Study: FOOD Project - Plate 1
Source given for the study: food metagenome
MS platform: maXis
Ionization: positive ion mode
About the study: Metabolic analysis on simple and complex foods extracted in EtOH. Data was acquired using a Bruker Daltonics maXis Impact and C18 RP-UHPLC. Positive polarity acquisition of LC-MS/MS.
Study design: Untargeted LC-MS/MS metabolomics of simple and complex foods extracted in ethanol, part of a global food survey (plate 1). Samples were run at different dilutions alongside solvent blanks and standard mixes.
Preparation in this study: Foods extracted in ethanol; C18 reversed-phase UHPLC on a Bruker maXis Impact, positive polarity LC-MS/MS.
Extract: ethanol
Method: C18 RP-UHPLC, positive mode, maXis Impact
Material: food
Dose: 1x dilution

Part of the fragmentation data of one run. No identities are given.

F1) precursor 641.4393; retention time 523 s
641.4384 1.000
447.2959 0.102
389.2527 0.083
563.3783 0.075
638.3011 0.073
505.3351 0.064
578.2758 0.057
117.0902 0.049
175.1360 0.046
621.4128 0.044
331.2150 0.042
313.1947 0.028
303.1465 0.026
429.2882 0.023
365.1088 0.019
390.2650 0.018

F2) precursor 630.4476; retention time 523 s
575.2686 1.000
447.2959 0.218
117.0913 0.182
505.3394 0.181
389.2530 0.177
607.2974 0.161
175.1340 0.132
547.2748 0.126
563.3795 0.095
331.2104 0.080
621.4130 0.074
473.2033 0.073
603.2621 0.070
233.1766 0.061
115.0759 0.056
303.0915 0.054
108.0892 0.052
561.3665 0.052
487.2171 0.048
291.2204 0.047
501.2335 0.044
576.2820 0.043

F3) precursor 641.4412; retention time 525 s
641.4408 1.000
389.2499 0.115
447.2943 0.073
505.3409 0.058
506.3392 0.055
117.0907 0.054
563.3652 0.052
175.1343 0.044
390.2496 0.043
313.2050 0.041
99.0808 0.032
81.0311 0.027
621.4205 0.024

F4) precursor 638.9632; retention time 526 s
636.2940 1.000
389.2525 0.990
635.2895 0.950
636.4579 0.880
635.4494 0.660
447.2872 0.640
563.3795 0.585
637.2910 0.505
117.0917 0.495
505.3413 0.495
331.2092 0.430

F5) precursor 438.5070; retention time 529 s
438.5068 1.000
154.9698 0.507
258.9836 0.110
271.9975 0.054

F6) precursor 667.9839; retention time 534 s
117.0920 1.000
505.3378 0.990
447.2971 0.980
175.1352 0.634
389.2515 0.622
563.3705 0.405
157.1068 0.382
99.0818 0.346
331.2110 0.340
390.2535 0.327
621.4225 0.314
313.2001 0.294
108.0872 0.275
603.4081 0.262

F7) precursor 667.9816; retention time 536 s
505.3375 1.000
117.0914 0.905
175.1339 0.884
563.3807 0.702
447.2952 0.625
389.2532 0.564
331.2123 0.443
313.1966 0.359
621.4294 0.327
186.1272 0.322
233.1705 0.288
157.1049 0.282
506.3451 0.280
255.1567 0.274
118.0961 0.243
619.4059 0.211
503.3269 0.208

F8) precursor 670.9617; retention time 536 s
670.9607 1.000
447.2964 0.193
389.2508 0.138
505.3347 0.130
563.3817 0.096
564.3839 0.074
186.1232 0.058
621.4240 0.057
157.1095 0.056
331.2137 0.054
313.1981 0.052
117.0910 0.051
81.0312 0.049
175.1378 0.046
429.2870 0.037
133.0878 0.030
390.2562 0.030
448.2974 0.029
487.3246 0.028

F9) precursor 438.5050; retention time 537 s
438.5048 1.000
154.9697 0.139
184.0767 0.047
200.9771 0.030
80.9461 0.024

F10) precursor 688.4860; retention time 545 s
686.4555 1.000
686.9570 0.641
505.3309 0.109
685.4576 0.097
447.2895 0.081
621.4331 0.079
233.1756 0.071
389.2536 0.071
175.1320 0.070
117.0908 0.054
365.1032 0.052
686.8910 0.045
331.2095 0.041

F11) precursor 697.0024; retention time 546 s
505.3368 1.000
175.1352 0.750
447.2955 0.714
117.0912 0.711
389.2542 0.711
621.4246 0.520
157.1228 0.435
563.3795 0.377
186.1270 0.328
693.6174 0.318
118.0922 0.312
679.4741 0.299
694.6169 0.279

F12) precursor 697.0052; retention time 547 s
505.3370 1.000
175.1355 0.786
389.2528 0.632
447.2981 0.616
117.0916 0.492
621.4221 0.452
291.2159 0.352
233.1736 0.326
563.3804 0.308
99.0798 0.274
186.1261 0.270
371.2417 0.248
157.1032 0.226
365.1060 0.200
599.5067 0.186
448.3059 0.176
561.3690 0.176
679.4586 0.174
97.0633 0.172
176.1358 0.168
664.4453 0.162
680.4607 0.158

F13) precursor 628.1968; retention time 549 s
355.0717 1.000
299.0633 0.520
223.0656 0.468
285.0107 0.434
356.0713 0.404
225.0460 0.281
371.1025 0.279
359.0311 0.275
357.0716 0.211
300.0632 0.210
429.0916 0.130
281.0542 0.124
167.0551 0.112
301.0614 0.107
224.0605 0.093
372.1012 0.093
360.0316 0.088
373.0864 0.083
297.0815 0.066
287.0119 0.065
355.0142 0.064
91.0585 0.059
298.0823 0.058
258.9839 0.056
361.0331 0.055
73.0487 0.053
149.0434 0.051
303.0232 0.051

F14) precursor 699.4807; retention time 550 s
699.4801 1.000
447.2952 0.155
505.3319 0.150
389.2534 0.146
186.1246 0.070
117.0924 0.067
365.1038 0.061
563.3806 0.061
679.4650 0.061
175.1362 0.056
448.3016 0.050
621.4236 0.047
384.3337 0.042
564.3795 0.039
215.1435 0.036
154.9682 0.035

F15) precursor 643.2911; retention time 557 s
643.2911 1.000
258.9797 0.018
539.2397 0.016

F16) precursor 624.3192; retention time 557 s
621.3090 1.000
622.3120 0.499
561.2877 0.214
622.0298 0.172
562.2905 0.092
593.2781 0.032

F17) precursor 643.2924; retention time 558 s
643.2910 1.000
258.9796 0.063
365.0968 0.062

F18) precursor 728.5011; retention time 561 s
728.5019 1.000
447.2935 0.089
505.3328 0.086
389.2507 0.078
563.3746 0.077
621.4221 0.068
679.4651 0.056
117.0929 0.052
175.1343 0.045
331.2097 0.040
365.1036 0.039
506.3413 0.039
186.1257 0.033
157.1047 0.032
184.0747 0.029
157.1221 0.027
448.2957 0.025
313.1943 0.023
564.3838 0.023
115.0762 0.020
99.0767 0.019
371.2485 0.018
215.1446 0.018
622.4249 0.018
429.2834 0.018
387.2306 0.017
726.4964 0.016
87.0455 0.014

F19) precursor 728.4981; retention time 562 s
728.5028 1.000
389.2493 0.122
447.3001 0.102
505.3351 0.090
563.3773 0.066
184.0739 0.058
233.1750 0.054
313.2017 0.054
621.4155 0.053
157.1034 0.051
331.2152 0.043
175.1325 0.039
117.0926 0.039
622.4131 0.036
371.2437 0.029
679.4612 0.029
215.1458 0.029
186.1269 0.027
365.1099 0.027
448.2998 0.027
449.3022 0.022

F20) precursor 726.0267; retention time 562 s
389.2546 1.000
175.1355 0.960
447.2987 0.869
563.3806 0.819
117.0923 0.731
621.4211 0.701
505.3316 0.698
233.1728 0.674
157.1232 0.597
331.2130 0.470
679.4517 0.453
371.2433 0.383
722.4927 0.373
622.4163 0.339
313.2011 0.335
157.1048 0.302
203.0524 0.295
365.1049 0.282
503.3221 0.269
723.0094 0.265

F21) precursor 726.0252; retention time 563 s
365.1107 1.000
447.2896 0.753
505.3339 0.566
621.4214 0.457
117.0901 0.425
561.3585 0.425
563.3749 0.425
175.1341 0.397
622.4277 0.375
679.4581 0.375
115.0805 0.356

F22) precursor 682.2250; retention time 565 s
622.2020 1.000
624.2022 0.465
623.2055 0.390
520.1332 0.368
682.2202 0.323
522.1361 0.209
521.1359 0.158
625.2068 0.150
494.1522 0.093
622.1388 0.078
523.1404 0.072
649.1888 0.061
495.1535 0.048
496.1473 0.048
365.1084 0.039
621.1916 0.033

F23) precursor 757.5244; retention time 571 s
757.5208 1.000
184.0741 0.722
447.2946 0.102
117.0918 0.091
505.3392 0.082
563.3828 0.074
679.4557 0.073
389.2520 0.071
175.1340 0.065
621.4196 0.065
185.0787 0.056
186.1251 0.049
737.5072 0.044
331.2119 0.037
448.2954 0.036
157.1234 0.035
233.1761 0.032
506.3369 0.025
313.2011 0.023
680.4692 0.022

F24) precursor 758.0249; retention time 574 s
758.0240 1.000
184.0739 0.847
117.0917 0.096
563.3743 0.088
175.1325 0.087
389.2502 0.081
505.3376 0.074
447.2939 0.074
621.4166 0.067
186.1270 0.058
679.4626 0.056
737.5018 0.053
157.1046 0.052
564.3764 0.049
185.0745 0.036
215.1474 0.035
680.4599 0.034
331.2114 0.033
448.2913 0.030
115.0756 0.027

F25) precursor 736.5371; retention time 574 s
736.5345 1.000
184.0731 0.709
117.0921 0.103
338.9188 0.084
734.5701 0.062
516.9424 0.042
433.2359 0.034
115.0740 0.031
125.0011 0.031
87.0465 0.030
175.1357 0.030

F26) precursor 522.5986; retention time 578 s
522.5978 1.000
381.3286 0.035
177.0235 0.028
154.9680 0.023
507.4184 0.022
270.3168 0.021
184.0768 0.021

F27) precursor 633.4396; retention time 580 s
633.4385 1.000
630.4147 0.073
258.9799 0.066
154.9700 0.053
340.9106 0.046

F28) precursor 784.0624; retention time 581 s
184.0736 1.000
505.3367 0.075
447.2947 0.073
117.0919 0.071
157.1223 0.062
621.4224 0.057
389.2540 0.056
175.1349 0.055
185.0767 0.054
563.3741 0.052
737.4988 0.043
157.1046 0.042
679.4629 0.040
186.1243 0.037
365.1063 0.033
233.1747 0.033
599.4969 0.031

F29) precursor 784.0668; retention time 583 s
184.0733 1.000
117.0911 0.186
505.3354 0.169
389.2485 0.137
563.3813 0.136
447.2936 0.133
175.1342 0.121
621.4199 0.105
233.1752 0.103
157.1217 0.081
157.1047 0.072
679.4629 0.067
99.0800 0.057
506.3411 0.054
737.5042 0.054
564.3790 0.050
680.4645 0.050
186.1248 0.048
365.1096 0.045
331.2166 0.040
371.2444 0.040
185.0784 0.039
313.1986 0.038
215.1488 0.037
291.2177 0.035
738.5120 0.034
448.2984 0.032

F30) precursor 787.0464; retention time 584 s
787.0439 1.000
184.0737 0.607
505.3348 0.108
389.2525 0.101
621.4196 0.092
447.2947 0.079
563.3778 0.074
117.0907 0.070
679.4611 0.067
186.1244 0.049
175.1331 0.046
157.1028 0.043
737.5039 0.043
622.4217 0.041
185.0779 0.034
680.4649 0.032
564.3801 0.030
157.1218 0.026
115.0754 0.026
331.2125 0.026
506.3378 0.023
313.1997 0.021
448.2957 0.021
99.0812 0.020
785.5380 0.019
371.2416 0.019
215.1465 0.019

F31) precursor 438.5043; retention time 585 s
438.5049 1.000
154.9698 0.610
258.9809 0.168
200.9720 0.045

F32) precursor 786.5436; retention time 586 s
786.5430 1.000
184.0735 0.527
447.2937 0.093
563.3752 0.075
621.4182 0.071
679.4627 0.067
505.3344 0.064
175.1345 0.056
389.2505 0.051
117.0916 0.045
737.5010 0.042
186.1255 0.039
157.1040 0.034
185.0780 0.030
157.1232 0.029
564.3799 0.026
233.1777 0.021
506.3345 0.018
680.4651 0.018
215.1460 0.016

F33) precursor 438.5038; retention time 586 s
438.5041 1.000
154.9698 0.463
258.9789 0.120
80.9466 0.044
200.9742 0.039

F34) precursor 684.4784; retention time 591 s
684.4730 1.000
141.1680 0.056
117.0930 0.046

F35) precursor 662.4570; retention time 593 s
662.4586 1.000
365.1067 0.256
280.9656 0.088
366.1110 0.064
85.1016 0.052
177.0226 0.045
276.9904 0.040

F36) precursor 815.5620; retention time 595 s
815.5622 1.000
563.3756 0.097
447.2959 0.094
505.3329 0.093
117.0911 0.086
621.4220 0.086
389.2512 0.080
679.4650 0.079
186.1235 0.061
184.0741 0.060
175.1334 0.057
737.5020 0.051
244.1665 0.037
157.1206 0.035
564.3806 0.033
233.1754 0.033
506.3392 0.032
157.1068 0.032
331.2143 0.030
215.1456 0.029
680.4615 0.029
99.0801 0.027
795.5411 0.026
622.4183 0.026
448.2996 0.025
738.5036 0.025
115.0747 0.018
206.1416 0.018

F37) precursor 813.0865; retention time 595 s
175.1331 1.000
447.2933 0.987
117.0907 0.975
621.4183 0.938
389.2510 0.856
505.3365 0.840
563.3769 0.833
184.0735 0.599
679.4551 0.559
233.1743 0.434
737.4986 0.410
157.1216 0.395
157.1058 0.381
99.0808 0.351
622.4193 0.351
680.4652 0.325
506.3371 0.318
795.5432 0.313
313.1983 0.261
186.1240 0.253
331.2078 0.242
738.5024 0.224
115.0742 0.218
108.0850 0.194
244.1671 0.193
809.5541 0.192
564.3810 0.189
371.2397 0.184

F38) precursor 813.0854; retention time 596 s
447.2943 1.000
563.3807 0.754
175.1328 0.644
621.4179 0.631
184.0739 0.616
117.0897 0.595
389.2508 0.521
505.3368 0.520
679.4623 0.519
186.1235 0.503
233.1758 0.429
737.4996 0.384
157.1206 0.368
157.1032 0.336
506.3366 0.316
795.5426 0.312
564.3771 0.309
680.4628 0.266
622.4277 0.262
99.0804 0.207
738.5053 0.195
331.2098 0.182
108.0865 0.171
390.2502 0.166
313.1986 0.164
115.0749 0.162
448.3019 0.159
796.5458 0.150

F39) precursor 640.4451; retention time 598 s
640.4464 1.000
258.9811 0.058
621.4116 0.046
280.9619 0.037

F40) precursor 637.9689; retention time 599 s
177.0236 1.000
280.9636 0.653
365.1051 0.639
177.1105 0.604
345.1924 0.604
146.0910 0.542
117.0944 0.528

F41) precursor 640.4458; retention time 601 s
640.4438 1.000
85.0992 0.070
258.9767 0.067
365.1047 0.054
228.1742 0.047

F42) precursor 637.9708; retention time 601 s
173.1536 1.000
141.1651 0.777

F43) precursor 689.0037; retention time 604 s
133.0864 1.000
177.1125 0.597
365.1063 0.582
447.2597 0.563
117.0902 0.496
141.1645 0.449
87.0463 0.348
175.1325 0.348
85.1017 0.344
505.2987 0.316

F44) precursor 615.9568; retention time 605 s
258.9820 1.000
338.9196 0.727
280.9634 0.481
154.9695 0.369
89.0592 0.350
203.0540 0.312
256.8215 0.292

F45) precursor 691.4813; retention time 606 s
691.4839 1.000
688.4646 0.138
688.7933 0.086
85.1013 0.069
141.1642 0.060
688.1281 0.054
294.2106 0.051
621.4141 0.045
228.1733 0.043
689.1152 0.043
447.2642 0.042
365.1095 0.039
673.4406 0.039
689.4548 0.039
331.2144 0.036

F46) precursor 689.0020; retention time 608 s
141.1626 1.000
117.0929 0.984
679.4634 0.927
89.0609 0.853
133.0855 0.756
294.2141 0.658
505.3015 0.626

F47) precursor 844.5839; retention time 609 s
844.5850 1.000
117.0910 0.122
447.2932 0.113
679.4642 0.109
563.3762 0.100
175.1329 0.083
186.1251 0.078
505.3307 0.078
621.4189 0.077
389.2523 0.071
737.5003 0.056
795.5455 0.047
157.1212 0.041
331.2103 0.040
738.5036 0.039
622.4174 0.036
99.0811 0.035
273.1893 0.034
215.1498 0.033
506.3409 0.032
564.3793 0.031
157.1061 0.031
244.1637 0.030
313.1985 0.025
448.2933 0.025
680.4670 0.024
447.2397 0.019
371.2391 0.017

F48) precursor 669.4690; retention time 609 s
669.4663 1.000
141.1661 0.097
365.1035 0.047
85.1019 0.047
154.9725 0.043
228.1698 0.042

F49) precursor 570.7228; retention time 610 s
570.7175 1.000
447.2918 0.151
258.9792 0.082
505.3264 0.070
563.3754 0.068
331.2056 0.060
438.2901 0.055
389.2563 0.054
409.2721 0.052

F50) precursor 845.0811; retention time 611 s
845.0850 1.000
505.3383 0.109
563.3736 0.107
679.4633 0.105
447.2952 0.104
621.4149 0.102
737.5048 0.092
389.2546 0.088
233.1745 0.078
186.1258 0.060
175.1328 0.057
157.1046 0.053
795.5477 0.048
157.1215 0.047
99.0802 0.047
117.0915 0.043
680.4665 0.041
564.3797 0.036
622.4197 0.035
448.2968 0.031
738.5139 0.027
215.1466 0.026
115.0755 0.025
331.2089 0.025
796.5495 0.023
545.3639 0.023
302.2100 0.020
506.3454 0.020

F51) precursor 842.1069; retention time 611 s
117.0916 1.000
175.1329 0.955
389.2532 0.789
447.2943 0.782
505.3346 0.724
679.4648 0.716
621.4164 0.702
737.5049 0.611
233.1759 0.547
157.1225 0.477
186.1268 0.412
563.3687 0.369
564.3698 0.345
157.1040 0.334
795.5449 0.323
115.0749 0.291
448.2960 0.287
622.4161 0.287
796.5406 0.283
838.5876 0.280
331.2120 0.249
273.1857 0.239
738.5076 0.233
365.1038 0.175
244.1690 0.170
838.0729 0.166
371.2448 0.163
99.0790 0.161
